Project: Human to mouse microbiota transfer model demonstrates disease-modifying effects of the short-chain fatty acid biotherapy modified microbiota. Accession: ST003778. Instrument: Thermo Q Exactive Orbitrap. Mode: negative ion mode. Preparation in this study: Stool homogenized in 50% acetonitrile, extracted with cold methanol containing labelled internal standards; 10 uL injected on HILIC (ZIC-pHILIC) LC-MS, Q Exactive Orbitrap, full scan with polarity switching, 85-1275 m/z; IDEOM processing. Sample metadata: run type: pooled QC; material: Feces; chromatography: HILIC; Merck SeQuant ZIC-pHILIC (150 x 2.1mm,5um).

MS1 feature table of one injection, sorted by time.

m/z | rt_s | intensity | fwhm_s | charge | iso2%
254.008 | 1713 | 1.7e5 | 18 | 2 | -
277.181 | 1714 | 1.0e5 | 43 | - | -
508.030 | 1714 | 5.5e4 | 22 | - | -
513.830 | 1715 | 5.9e4 | 13 | - | -
124.001 | 1715 | 4.8e4 | 7 | - | -
763.466 | 1716 | 6.4e4 | 14 | - | -
109.041 | 1717 | 3.6e5 | 4 | - | -
107.036 | 1717 | 3.5e5 | 6 | - | -
132.056 | 1717 | 2.6e5 | 6 | - | -
145.051 | 1717 | 2.5e5 | 6 | - | -
136.051 | 1717 | 1.8e5 | 6 | - | -
163.062 | 1717 | 1.7e5 | 5 | - | -
159.067 | 1717 | 1.2e5 | 6 | - | -
125.035 | 1717 | 9.0e4 | 6 | - | -
111.020 | 1717 | 8.3e4 | 7 | - | -
124.051 | 1717 | 8.1e4 | 7 | - | -
147.067 | 1717 | 7.5e4 | 16 | - | -
151.997 | 1717 | 6.9e4 | 21 | - | -
339.199 | 1717 | 6.4e4 | 7 | - | -
170.119 | 1717 | 5.2e4 | 9 | - | -
246.150 | 1717 | 4.8e4 | 21 | - | -
702.515 | 1717 | 4.7e4 | 19 | - | -
172.987 | 1718 | 6.4e4 | 10 | - | -
632.170 | 1718 | 5.6e4 | 7 | - | -
123.989 | 1719 | 8.6e4 | 12 | - | -
243.196 | 1719 | 5.4e4 | 14 | - | -
160.077 | 1719 | 5.2e4 | 15 | - | -
230.986 | 1719 | 5.1e4 | 10 | - | -
529.009 | 1720 | 7.7e4 | 19 | - | -
163.051 | 1720 | 5.2e4 | 30 | - | -
151.005 | 1720 | 9.3e4 | 18 | - | -
144.066 | 1720 | 4.7e4 | 19 | - | -
846.458 | 1721 | 5.0e4 | 18 | - | -
874.670 | 1722 | 5.9e4 | 36 | - | -
133.066 | 1722 | 5.2e4 | 14 | - | -
255.197 | 1722 | 4.9e4 | 7 | - | -
207.139 | 1722 | 4.8e4 | 17 | - | -
876.687 | 1723 | 6.2e4 | 61 | - | -
255.205 | 1723 | 5.7e4 | 8 | - | -
128.072 | 1724 | 5.2e4 | 24 | - | -
109.040 | 1725 | 3.4e5 | 8 | - | -
107.036 | 1725 | 3.3e5 | 6 | - | -
136.051 | 1725 | 1.6e5 | 6 | - | -
91.030 | 1725 | 1.5e5 | 6 | - | -
110.036 | 1725 | 1.2e5 | 6 | - | -
111.056 | 1725 | 1.1e5 | 6 | - | -
133.052 | 1725 | 1.1e5 | 10 | - | -
150.067 | 1725 | 1.1e5 | 8 | - | -
148.051 | 1725 | 1.1e5 | 11 | - | -
138.067 | 1725 | 9.7e4 | 7 | - | -
123.056 | 1725 | 8.9e4 | 15 | - | -
186.078 | 1725 | 8.6e4 | 17 | - | -
130.041 | 1725 | 8.0e4 | 8 | - | -
97.041 | 1725 | 7.5e4 | 21 | - | -
120.057 | 1725 | 7.3e4 | 14 | - | -
185.105 | 1725 | 6.2e4 | 16 | - | -
121.052 | 1725 | 5.8e4 | 7 | - | -
95.025 | 1725 | 4.8e4 | 7 | - | -
132.056 | 1726 | 1.9e5 | 13 | - | -
169.834 | 1726 | 5.0e4 | 17 | - | -
276.197 | 1728 | 4.6e4 | 13 | - | -
848.598 | 1732 | 6.9e4 | 106 | - | -
716.523 | 1735 | 6.7e4 | 67 | - | -
167.952 | 1735 | 5.9e4 | 85 | - | -
167.931 | 1736 | 3.1e5 | 66 | - | -
292.923 | 1736 | 4.9e4 | 62 | - | -
169.928 | 1737 | 9.3e4 | 73 | - | -
107.036 | 1739 | 2.7e5 | 4 | - | -
145.051 | 1739 | 1.7e5 | 4 | - | -
136.051 | 1739 | 1.6e5 | 4 | - | -
91.030 | 1739 | 1.5e5 | 4 | - | -
92.025 | 1739 | 1.2e5 | 4 | - | -
150.067 | 1739 | 9.5e4 | 4 | - | -
105.046 | 1739 | 7.5e4 | 4 | - | -
149.047 | 1739 | 5.4e4 | 5 | - | -
134.072 | 1739 | 4.8e4 | 7 | - | -
189.078 | 1739 | 4.8e4 | 10 | - | -
185.963 | 1740 | 1.6e5 | 95 | - | -
252.930 | 1745 | 6.8e4 | 64 | - | -
247.937 | 1746 | 5.9e4 | 77 | - | -
356.996 | 1749 | 4.6e4 | 52 | - | -
186.958 | 1751 | 4.8e4 | 64 | - | -
132.057 | 1757 | 1.7e5 | 4 | - | -
120.057 | 1757 | 9.4e4 | 15 | - | -
130.041 | 1757 | 7.8e4 | 8 | - | -
358.894 | 1757 | 5.6e4 | 53 | - | -
121.052 | 1757 | 5.6e4 | 8 | - | -
98.949 | 1760 | 8.0e4 | 18 | - | -
223.919 | 1760 | 5.6e4 | 61 | - | -
289.890 | 1765 | 6.0e4 | 120 | - | -
98.949 | 1766 | 5.8e4 | 7 | - | -
107.036 | 1801 | 1.9e5 | 4 | - | -
148.051 | 1824 | 5.3e4 | 22 | - | -
107.036 | 1825 | 1.9e5 | 6 | - | -
136.051 | 1825 | 7.2e4 | 23 | - | -
132.056 | 1828 | 1.6e5 | 16 | - | -
92.025 | 1830 | 8.2e4 | 5 | - | -
110.036 | 1830 | 4.9e4 | 24 | - | -
107.036 | 1858 | 2.9e5 | 4 | - | -
145.051 | 1858 | 1.7e5 | 4 | - | -
132.057 | 1858 | 1.6e5 | 4 | - | -
111.056 | 1858 | 1.1e5 | 4 | - | -
110.036 | 1858 | 9.4e4 | 5 | - | -
133.052 | 1858 | 8.7e4 | 4 | - | -
138.067 | 1858 | 8.4e4 | 6 | - | -
121.052 | 1858 | 7.8e4 | 10 | - | -
150.067 | 1858 | 7.8e4 | 5 | - | -
186.078 | 1858 | 7.6e4 | 4 | - | -
148.052 | 1858 | 7.4e4 | 6 | - | -
95.025 | 1858 | 5.8e4 | 7 | - | -
109.040 | 1865 | 2.7e5 | 4 | - | -
107.036 | 1865 | 2.3e5 | 4 | - | -
132.056 | 1865 | 1.6e5 | 4 | - | -
145.052 | 1865 | 1.4e5 | 4 | - | -
92.025 | 1865 | 9.9e4 | 4 | - | -
110.036 | 1865 | 7.9e4 | 4 | - | -
134.036 | 1865 | 7.2e4 | 4 | - | -
133.052 | 1865 | 6.9e4 | 5 | - | -
175.062 | 1865 | 4.8e4 | 7 | - | -
107.036 | 1881 | 1.9e5 | 5 | - | -
132.057 | 1881 | 1.4e5 | 5 | - | -
163.062 | 1881 | 1.1e5 | 5 | - | -
136.051 | 1881 | 1.0e5 | 5 | - | -
123.056 | 1881 | 8.7e4 | 5 | - | -
120.057 | 1881 | 8.5e4 | 5 | - | -
148.051 | 1881 | 7.2e4 | 5 | - | -
130.041 | 1881 | 6.2e4 | 5 | - | -
122.036 | 1882 | 5.2e4 | 6 | - | -
132.056 | 1894 | 1.5e5 | 6 | - | -
107.036 | 1895 | 2.3e5 | 4 | - | -
145.051 | 1895 | 1.4e5 | 6 | - | -
136.051 | 1895 | 1.1e5 | 5 | - | -
91.030 | 1895 | 1.1e5 | 5 | - | -
92.025 | 1895 | 9.6e4 | 4 | - | -
150.067 | 1895 | 8.0e4 | 5 | - | -
138.067 | 1895 | 7.8e4 | 4 | - | -
121.052 | 1895 | 7.0e4 | 7 | - | -
147.067 | 1895 | 6.6e4 | 5 | - | -
122.036 | 1895 | 5.6e4 | 6 | - | -
